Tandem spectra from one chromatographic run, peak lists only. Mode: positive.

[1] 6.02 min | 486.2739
- <10%: 108.084,135.118,153.079,157.107,195.089,271.213,273.228,275.185,331.173,486.275
- 10-30%: 166.092,181.109,293.194,359.173
- >30%: 152.074,168.107,180.107,194.086

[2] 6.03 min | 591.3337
- 10-30%: 180.106,299.183,300.193,301.164,343.176,406.227,425.278,448.237,464.227,469.263,591.334
- >30%: 299.147,344.183,345.190,466.247,467.250,468.261,470.279

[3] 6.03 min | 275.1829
- 10-30%: 124.079,136.114,137.079,198.118,211.129,212.139,213.143,242.180,271.150
- >30%: 110.062,136.081,164.076,197.110,225.144,226.152,227.161,239.162,241.175

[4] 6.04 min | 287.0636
- <10%: 121.071,137.024,143.085,147.047,165.021,193.056,201.058,202.059,213.058,213.137,216.048,231.068,232.075,244.152,269.052
- 10-30%: 121.032,153.023
- >30%: 287.064

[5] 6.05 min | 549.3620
- <10%: 426.284
- 10-30%: 301.195,424.272,425.279,549.361
- >30%: 299.185,300.193

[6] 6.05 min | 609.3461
- <10%: 124.079,164.075,182.086,287.148,304.182,317.159
- 10-30%: 181.110,484.258
- >30%: 180.107,303.179

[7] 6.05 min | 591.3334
- <10%: 297.132,300.150,468.256,470.279,589.318
- 10-30%: 464.231,465.236,591.335
- >30%: 299.147,466.247,467.250

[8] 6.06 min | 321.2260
- <10%: 108.083,126.094,137.119
- 10-30%: 178.127,197.142,261.203
- >30%: 136.116,196.138

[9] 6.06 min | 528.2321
- 10-30%: 148.080,167.095,168.103,238.060,238.116,288.134,325.110,403.199,404.147,469.211
- >30%: 166.091,180.106,343.120,344.121,385.132,403.144,468.207,528.230

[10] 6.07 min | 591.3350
- <10%: 300.150,468.252
- 10-30%: 467.250,591.335
- >30%: 299.148,466.248

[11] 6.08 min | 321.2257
- <10%: 108.085,126.094,137.118
- 10-30%: 178.127,197.141,261.202
- >30%: 136.116,196.138

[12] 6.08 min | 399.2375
- <10%: 126.094,166.090,169.109,233.171
- 10-30%: 107.052,108.084,150.095,274.150,275.182,293.193
- >30%: 168.106

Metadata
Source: Homo sapiens
Mass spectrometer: maXis
Study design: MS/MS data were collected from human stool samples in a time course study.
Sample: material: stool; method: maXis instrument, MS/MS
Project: Human Stool Study from Human Stool
